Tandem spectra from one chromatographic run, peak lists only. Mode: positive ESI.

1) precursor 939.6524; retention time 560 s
[939.651,100.0];[936.700,1.1];[935.701,1.2];[228.208,1.3];[227.204,3.3]

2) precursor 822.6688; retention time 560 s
[822.669,60.7];[309.313,22.2];[308.311,100.0];[277.221,8.1];[267.292,10.2];[266.289,52.8];[233.194,7.8]

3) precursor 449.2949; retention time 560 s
[449.293,100.0];[447.328,3.9];[220.146,3.2];[219.142,29.0];[184.891,2.1];[183.033,1.9];[182.030,4.6];[161.096,3.0];[159.118,1.9]

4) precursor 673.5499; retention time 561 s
[670.434,5.7];[373.279,8.2];[357.281,8.6];[356.271,31.1];[355.268,100.0];[338.261,8.9];[337.258,36.4];[319.248,6.0];[310.266,12.5];[309.263,45.3];[279.235,3.3];[265.256,4.2];[247.246,3.2];[245.158,17.9];[227.147,6.9];[215.182,5.3];[199.151,3.4];[163.150,4.0];[161.135,3.1];[149.134,7.4];[145.103,5.2];[125.098,4.7]

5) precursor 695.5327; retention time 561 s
[695.533,100.0];[693.519,1.0];[692.458,0.6];[518.500,1.2];[500.490,0.6];[395.264,1.8];[338.249,0.5];[337.239,2.3];[323.259,0.9];[280.268,0.9];[263.263,1.0];[262.256,6.0];[250.256,0.6]

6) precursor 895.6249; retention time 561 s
[895.625,100.0];[891.673,0.6];[228.207,1.2];[227.204,2.5]

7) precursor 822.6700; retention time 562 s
[822.669,57.0];[310.319,2.0];[309.314,27.1];[308.311,100.0];[277.221,8.8];[267.292,12.9];[266.288,56.7];[233.195,8.7];[147.085,2.7]

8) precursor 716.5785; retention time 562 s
[714.460,36.8];[713.456,70.3];[555.526,10.0];[554.520,24.7];[538.523,12.0];[537.516,32.6];[536.511,100.0];[519.505,3.4];[518.505,4.9];[416.321,4.2];[415.308,3.7];[414.306,6.1];[283.287,5.9];[282.283,19.5];[277.225,4.7];[272.265,13.1];[265.274,3.4];[264.272,9.7];[262.260,4.5];[233.193,4.1];[149.134,4.1];[121.103,4.9]

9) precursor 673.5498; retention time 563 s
[671.437,5.4];[670.430,11.5];[373.279,6.6];[359.299,5.3];[357.284,9.0];[356.271,25.8];[355.268,100.0];[338.261,10.1];[337.258,35.3];[319.245,6.3];[310.267,11.2];[309.262,48.6];[279.236,13.1];[265.257,4.2];[245.157,13.7];[227.146,7.1];[215.183,4.0];[163.150,5.3];[149.135,9.6];[147.119,5.4];[145.103,4.8];[135.118,3.8]

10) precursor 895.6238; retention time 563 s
[895.625,100.0];[892.665,0.8];[228.207,1.1];[227.204,3.0]

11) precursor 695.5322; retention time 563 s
[695.531,100.0];[693.512,7.4];[692.509,0.9];[680.551,0.9];[679.543,1.2];[518.506,2.2];[450.301,1.0];[395.259,2.1];[357.283,1.3];[338.243,2.2];[337.241,12.9];[323.257,1.4];[321.243,2.1];[317.216,0.7];[306.284,2.9];[280.273,1.3];[262.257,10.3];[256.277,0.8];[250.256,1.1];[164.923,1.1];[159.115,0.8];[109.102,0.8]

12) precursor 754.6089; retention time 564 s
[754.608,77.4];[737.594,10.3];[736.599,17.5];[720.539,4.5];[719.531,9.5];[718.519,4.0];[717.513,8.9];[696.591,11.5];[695.590,51.1];[694.587,100.0];[677.580,13.9];[676.578,21.6];[648.554,7.5];[647.548,11.3];[538.484,5.4];[537.476,13.8];[256.219,7.7];[255.215,33.2];[178.126,4.1];[165.092,3.8];[161.099,4.2];[121.068,5.1]

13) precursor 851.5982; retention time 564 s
[851.598,100.0];[228.208,1.3];[227.204,2.2]

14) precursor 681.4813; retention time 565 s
[681.479,100.0];[679.526,1.5];[678.478,1.1];[540.528,4.2];[539.532,16.4];[538.527,40.9];[521.522,1.0];[520.520,2.9];[513.292,0.8];[414.308,0.9];[326.312,2.3];[312.289,1.9];[294.279,1.8];[280.269,0.8];[266.292,0.9];[262.258,2.4];[142.942,3.7];[133.104,1.3];[95.087,1.0]

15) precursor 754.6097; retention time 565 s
[754.608,68.2];[737.603,9.3];[736.601,12.0];[720.533,6.4];[719.528,18.9];[717.516,5.4];[696.593,12.5];[695.590,52.5];[694.587,100.0];[677.581,10.0];[676.576,23.7];[648.552,5.3];[647.551,11.8];[537.477,13.5];[406.271,15.9];[405.267,55.0];[256.216,6.1];[255.215,36.0];[178.126,4.7];[165.092,6.2];[161.135,6.4];[147.119,5.7]

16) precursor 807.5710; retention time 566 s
[807.572,100.0];[228.206,1.0];[227.205,1.6]

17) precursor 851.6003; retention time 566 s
[851.598,100.0];[849.559,0.7];[848.653,0.9];[776.600,1.2];[228.209,1.7];[227.201,1.8]

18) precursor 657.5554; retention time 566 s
[655.504,5.1];[359.293,4.0];[358.287,28.3];[357.284,100.0];[283.267,6.8];[275.202,3.3];[265.257,9.4];[261.189,7.4];[249.187,3.3];[247.174,5.6];[243.214,3.3];[235.169,2.9];[229.198,2.9];[216.183,2.9];[215.184,5.1];[201.167,5.5];[195.143,4.1];[181.124,2.9];[175.151,4.8];[149.136,3.7];[147.120,4.7];[135.119,5.7]

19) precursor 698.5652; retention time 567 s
[696.537,17.1];[695.530,29.1];[681.557,4.1];[680.550,5.9];[658.473,2.9];[560.510,2.9];[520.513,2.8];[518.501,15.8];[501.492,2.6];[500.487,3.5];[398.279,3.4];[397.275,8.8];[361.242,3.2];[323.259,12.6];[321.247,7.7];[280.266,13.2];[264.265,3.6];[263.262,13.9];[262.257,100.0];[256.268,5.5];[250.258,7.0];[245.232,3.3]

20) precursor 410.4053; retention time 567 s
[229.239,15.8];[228.236,100.0];[211.228,2.2];[210.225,14.0]

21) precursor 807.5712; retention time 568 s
[807.571,100.0];[228.207,1.0];[227.204,2.3]

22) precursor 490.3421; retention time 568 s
[490.342,100.0];[473.337,0.6];[472.332,1.3];[209.051,2.9];[208.046,15.2]

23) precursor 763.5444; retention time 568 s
[763.544,100.0];[228.207,0.8];[227.205,1.1]

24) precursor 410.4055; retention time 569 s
[229.239,14.8];[228.236,100.0];[210.225,15.1]

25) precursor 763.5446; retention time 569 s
[763.544,100.0];[228.208,0.9];[227.205,1.5]

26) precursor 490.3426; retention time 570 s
[490.342,100.0];[473.341,0.5];[472.331,2.1];[210.042,1.0];[209.049,2.9];[208.047,15.6]

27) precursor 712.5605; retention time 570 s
[536.512,5.7];[518.499,7.5];[415.310,28.3];[414.306,100.0];[340.277,10.3];[339.273,31.0];[322.263,3.4];[321.261,14.6];[264.273,23.0];[252.272,4.6];[252.162,3.6];[238.146,4.0];[229.162,4.1];[228.207,5.4];[227.204,42.1];[215.183,8.9];[201.167,15.6];[189.168,3.4];[175.150,8.0];[161.135,4.9];[158.085,10.2];[149.135,4.2]

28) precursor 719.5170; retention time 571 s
[719.517,100.0];[536.512,0.7];[519.506,0.5];[518.500,1.1];[282.284,0.7];[265.276,0.8];[264.273,4.3];[252.271,1.0];[228.208,0.6];[227.204,0.7]

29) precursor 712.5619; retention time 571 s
[536.512,3.0];[518.501,3.7];[416.310,2.7];[415.309,18.3];[414.306,57.0];[340.277,4.7];[339.273,17.3];[332.226,2.7];[321.263,9.1];[277.220,5.1];[264.272,14.4];[252.273,3.1];[252.163,2.7];[233.194,5.6];[229.163,3.7];[228.207,12.3];[227.204,100.0];[215.183,8.0];[201.167,4.4];[175.151,3.8];[165.092,2.3];[158.084,4.3]

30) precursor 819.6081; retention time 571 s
[819.606,100.0];[817.579,0.9];[817.404,0.6];[816.580,0.8];[816.534,0.6];[758.522,0.7];[756.528,0.6];[592.501,0.7];[569.275,0.6];[310.288,1.3];[309.309,1.2];[309.283,1.4];[308.311,11.7];[277.221,1.2];[267.293,1.3];[266.288,9.4];[254.214,0.7];[233.196,1.0]

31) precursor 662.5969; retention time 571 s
[662.596,100.0];[660.581,1.4];[660.526,0.6];[660.445,0.8];[659.766,0.6];[659.491,1.5];[659.451,0.5];[659.398,0.6];[625.434,0.7];[605.545,0.8];[604.536,2.3];[592.488,0.7];[381.335,0.8];[380.337,4.8];[282.303,0.6]

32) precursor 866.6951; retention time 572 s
[866.695,64.9];[864.640,6.3];[863.629,12.4];[862.621,2.5];[310.319,2.5];[309.315,23.0];[308.311,100.0];[277.219,7.2];[267.293,10.0];[266.289,48.3];[234.196,2.5];[233.193,6.5];[165.095,2.0];[133.089,2.3]

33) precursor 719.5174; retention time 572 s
[719.517,100.0];[264.272,1.3];[228.208,0.6];[227.205,1.0]

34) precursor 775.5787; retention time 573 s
[775.581,100.0];[773.562,0.9];[719.516,0.6];[309.282,0.6];[266.290,0.7]

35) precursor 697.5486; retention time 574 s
[697.547,100.0];[676.577,0.7];[520.516,0.9];[415.311,1.9];[414.305,5.5];[398.282,1.4];[397.281,1.2];[357.284,0.6];[340.278,0.6];[339.272,2.2];[324.263,1.8];[323.261,10.7];[321.262,1.4];[243.218,0.6];[231.180,0.6];[228.208,1.0];[227.205,5.7];[216.189,0.6];[215.183,1.1];[201.168,1.0];[161.135,0.8];[158.084,1.0]

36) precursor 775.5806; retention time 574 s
[775.579,100.0];[773.576,4.1];[773.448,1.3];[734.482,1.2];[733.476,1.5];[732.481,1.3];[731.483,3.6];[730.468,1.4];[729.469,2.2];[720.532,3.5];[719.529,8.6];[431.210,2.3];[429.199,1.0];[416.209,0.8];[415.201,1.5];[414.208,0.8];[413.202,3.4];[373.196,1.9];[310.289,1.0];[309.285,0.9];[308.312,2.3];[266.291,1.0]

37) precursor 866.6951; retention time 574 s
[866.694,67.7];[699.551,2.7];[698.552,10.4];[697.547,25.2];[309.314,22.6];[308.310,100.0];[277.221,7.8];[267.292,10.9];[266.288,49.3];[233.193,4.2];[147.083,2.0]

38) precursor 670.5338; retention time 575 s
[670.532,6.1];[357.284,89.8];[339.273,13.8];[311.280,6.3];[283.266,7.7];[277.219,4.7];[275.204,4.8];[265.256,8.3];[261.189,5.6];[247.246,4.7];[247.173,5.4];[233.194,4.1];[228.208,14.4];[227.204,100.0];[215.184,4.3];[201.167,4.1];[175.152,3.8];[163.150,5.3];[161.134,3.6];[149.135,4.5];[147.119,4.9];[135.118,5.2]

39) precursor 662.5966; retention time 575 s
[662.597,100.0];[660.584,2.1];[660.467,0.8];[659.444,1.2];[625.430,1.2];[500.447,0.8];[381.349,1.2];[380.341,5.0];[358.290,0.9];[355.274,0.7];[337.273,0.7];[337.240,0.8];[318.249,0.7];[265.199,0.7];[145.102,0.7];[133.103,0.8];[123.121,0.8]

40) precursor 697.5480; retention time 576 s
[697.547,100.0];[695.531,2.3];[415.308,1.5];[414.305,5.6];[398.282,0.7];[397.278,2.8];[358.287,0.9];[357.284,0.7];[340.275,0.5];[339.270,1.8];[325.272,0.5];[324.264,2.5];[323.261,11.4];[321.260,1.0];[227.204,1.9];[215.181,0.6];[201.167,0.9];[199.152,0.5];[158.084,0.9]

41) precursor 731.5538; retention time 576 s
[731.553,100.0];[729.547,0.7];[729.468,0.8];[729.379,0.7];[728.478,0.6];[716.536,1.4];[671.473,1.2];[641.467,0.5];[454.297,2.0];[413.193,0.5];[412.298,1.0];[359.300,0.8];[357.286,1.6];[339.277,0.6];[337.278,1.0];[321.249,0.6];[310.326,1.8];[308.311,0.6];[277.224,0.9];[268.305,1.8];[266.290,0.6];[233.191,0.6]

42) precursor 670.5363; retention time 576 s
[357.284,100.0];[339.272,11.5];[321.263,5.1];[311.279,5.4];[283.265,7.0];[275.204,6.3];[265.257,6.7];[261.188,7.4];[247.247,5.7];[247.172,4.8];[229.199,3.9];[228.208,6.2];[227.204,59.7];[221.157,4.8];[215.186,4.9];[201.167,3.9];[175.151,3.8];[163.153,4.4];[161.135,4.1];[149.136,6.4];[135.120,7.5];[121.104,5.0]

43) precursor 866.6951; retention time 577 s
[866.695,71.0];[699.558,2.4];[698.551,5.7];[697.549,13.0];[695.527,2.2];[310.315,2.4];[309.314,23.9];[308.311,100.0];[277.220,9.4];[267.290,10.3];[266.288,45.8];[233.193,6.3];[121.067,2.0]

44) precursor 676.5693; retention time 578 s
[539.529,6.9];[538.525,24.8];[359.289,4.1];[358.287,25.2];[357.284,100.0];[339.274,11.2];[321.262,4.3];[311.278,7.3];[299.264,8.1];[283.267,8.3];[281.251,8.0];[275.206,4.2];[265.255,6.0];[261.187,5.2];[247.247,3.9];[247.173,6.7];[221.159,4.2];[201.167,4.4];[163.151,4.6];[149.134,5.0];[147.118,3.7];[135.119,5.1]

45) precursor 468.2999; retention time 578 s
[468.299,100.0];[412.241,2.6];[401.238,3.8];[400.237,9.4];[332.171,6.5];[331.165,2.7];[290.117,1.6];[276.112,3.7];[264.109,2.3];[263.100,1.6];[262.094,3.5];[249.077,2.4];[248.076,7.4];[235.067,1.9];[234.063,7.5];[220.049,4.9];[210.045,3.5];[209.050,18.3];[208.046,61.4];[181.033,3.0];[149.132,2.4];[95.086,1.8]

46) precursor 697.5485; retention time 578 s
[697.546,53.2];[695.531,100.0];[415.306,6.3];[414.305,15.7];[397.279,2.9];[339.274,6.9];[323.260,6.5];[322.251,5.2];[321.246,26.9];[243.210,2.4];[161.134,2.0];[158.085,2.3]

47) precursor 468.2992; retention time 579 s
[468.300,100.0];[466.545,1.8];[412.241,1.8];[409.313,1.9];[401.242,3.4];[400.233,8.1];[332.172,5.1];[331.163,3.3];[318.163,1.4];[276.107,3.2];[264.108,1.7];[263.106,2.0];[262.092,3.4];[248.076,7.4];[234.062,11.0];[220.046,5.0];[210.049,1.8];[209.052,16.0];[208.046,63.7];[187.111,1.8];[137.134,1.5];[104.994,4.1]

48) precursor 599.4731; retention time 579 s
[599.472,100.0];[321.235,1.6];[320.232,11.5];[319.229,63.2];[164.922,2.0]

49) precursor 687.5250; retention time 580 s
[687.526,100.0];[685.616,1.0];[685.502,4.1];[685.450,2.5];[685.408,2.8];[685.317,2.8];[625.433,1.8];[625.406,1.3];[621.456,1.2];[357.281,2.9];[355.272,4.1];[337.266,1.3];[310.326,1.7];[191.146,1.0];[161.134,1.4];[159.119,1.1];[133.089,1.4];[119.086,1.0]

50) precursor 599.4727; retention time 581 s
[599.472,100.0];[597.470,2.8];[597.413,2.0];[596.897,2.3];[585.487,1.9];[534.341,2.1];[324.208,3.5];[321.249,3.0];[320.233,16.9];[319.229,57.8];[319.191,2.3];[278.286,3.1];[164.923,14.1];[142.942,2.3];[121.102,2.1]

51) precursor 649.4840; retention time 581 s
[649.485,100.0];[647.432,2.9];[646.504,2.9];[646.388,1.3];[631.472,4.5];[563.449,4.2];[562.451,14.4];[473.365,1.3];[422.281,2.9];[421.276,15.2];[403.260,1.3];[371.261,2.4];[369.253,1.9];[356.272,1.9];[355.268,4.0];[337.270,1.5];[334.241,4.5];[157.100,1.3];[128.032,3.0];[119.089,1.6];[115.968,1.3];[109.102,1.4]

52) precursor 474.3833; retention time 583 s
[474.380,100.0];[472.493,3.9];[472.369,24.8];[472.329,4.6];[459.376,3.8];[458.368,7.2];[457.374,28.3];[456.371,47.1];[401.364,8.5];[400.361,34.0];[395.364,3.6];[365.326,6.4];[315.311,8.4];[307.112,4.7];[257.231,3.8];[251.048,5.5];[207.964,4.8];[165.092,6.3];[161.135,5.5];[142.071,4.2];[135.122,6.8];[120.089,5.0]

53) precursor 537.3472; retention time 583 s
[537.347,100.0];[535.336,0.9];[535.270,1.8];[499.281,1.7];[299.308,1.6];[283.287,2.3];[282.284,12.4];[264.274,8.3];[256.265,1.0];[236.240,6.0];[184.895,1.0];[142.941,9.8];[82.947,1.0];[80.949,1.0]

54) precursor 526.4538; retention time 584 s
[526.454,2.6];[345.287,20.6];[344.284,100.0];[255.220,2.3];[254.216,21.8];[245.157,5.6];[142.940,3.4];[95.088,2.6];[90.057,12.1]

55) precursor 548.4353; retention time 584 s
[548.436,100.0];[546.416,5.2];[545.416,19.2];[544.400,1.3];[476.217,1.2];[429.335,1.4];[296.212,1.6];[295.209,5.0];[294.209,34.2];[277.199,2.9];[276.197,11.1];[151.080,1.1];[142.942,1.3]

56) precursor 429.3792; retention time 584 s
[429.378,15.1];[289.220,2.4];[233.156,3.1];[219.142,8.8];[205.126,13.8];[201.132,3.0];[191.108,12.5];[189.130,3.2];[187.115,4.1];[179.109,3.0];[177.130,2.5];[177.094,11.0];[175.114,4.3];[173.136,2.8];[166.097,12.7];[165.094,100.0];[164.115,3.1];[163.114,17.4];[149.098,9.2];[137.098,4.6];[135.082,3.5];[109.103,2.4]

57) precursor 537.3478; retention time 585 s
[537.346,100.0];[535.319,0.9];[535.269,1.7];[507.291,0.8];[499.280,1.2];[300.316,1.2];[299.308,3.0];[283.286,2.8];[282.283,9.7];[281.301,1.3];[265.276,1.5];[264.272,6.9];[256.269,0.9];[236.239,2.1];[228.206,3.0];[227.205,15.0];[227.172,0.9];[142.942,5.3]

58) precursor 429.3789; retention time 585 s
[429.375,11.0];[247.172,2.6];[233.156,4.6];[219.141,8.3];[206.129,2.5];[205.125,13.7];[201.130,2.5];[192.112,3.0];[191.109,15.9];[187.115,3.2];[179.109,3.1];[178.098,2.7];[177.131,3.0];[177.094,16.9];[175.114,5.8];[166.097,10.8];[165.094,100.0];[164.117,2.7];[163.114,17.7];[149.098,12.8];[137.098,4.9];[135.083,3.1]

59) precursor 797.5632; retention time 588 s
[797.564,100.0];[795.568,1.3];[794.555,0.9];[793.574,0.9];[732.524,1.4];[429.339,1.5];[385.312,0.7];[339.276,0.6];[322.240,0.6];[306.248,1.0];[283.284,0.8];[282.287,1.1];[277.220,1.3];[165.090,0.6];[137.131,0.7]

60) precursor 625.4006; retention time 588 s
[625.400,25.6];[623.040,24.9];[622.036,100.0];[558.022,4.1];[540.012,12.3];[477.993,3.7];[475.996,3.0];[455.994,2.0];[393.975,2.8]

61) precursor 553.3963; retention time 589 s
[553.396,50.0];[551.641,3.7];[550.634,6.9];[315.182,4.3];[314.188,16.6];[313.184,100.0];[312.178,2.1];[280.268,3.7];[263.260,2.8];[263.200,6.4];[262.257,15.3];[250.256,2.3]

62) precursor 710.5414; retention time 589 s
[710.543,72.5];[708.183,3.8];[707.173,5.4];[455.302,18.1];[454.300,56.5];[436.292,4.6];[415.309,22.3];[414.306,100.0];[340.274,4.4];[339.272,20.6];[332.232,3.9];[321.264,14.7];[266.178,3.5];[238.145,4.7];[215.184,11.3];[212.131,4.2];[201.166,12.5];[175.150,6.2];[173.136,3.8];[161.134,5.9];[158.083,7.7];[135.119,3.4]

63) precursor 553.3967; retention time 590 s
[553.397,50.1];[315.183,5.1];[314.188,19.7];[313.185,100.0];[312.178,2.1];[263.202,6.9];[262.257,4.2]

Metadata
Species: Homo sapiens
Acquired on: maXis
Preparation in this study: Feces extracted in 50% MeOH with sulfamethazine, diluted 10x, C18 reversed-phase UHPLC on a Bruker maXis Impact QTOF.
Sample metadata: treatment: with buffer; extract: 50% methanol; method: C18 RP-UHPLC, Bruker maXis Impact; clinical group: HIV infection with opioid and methamphetamine addiction; material: feces
Data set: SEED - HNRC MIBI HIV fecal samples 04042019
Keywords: CMI, SEED, HIV, fecal, Human
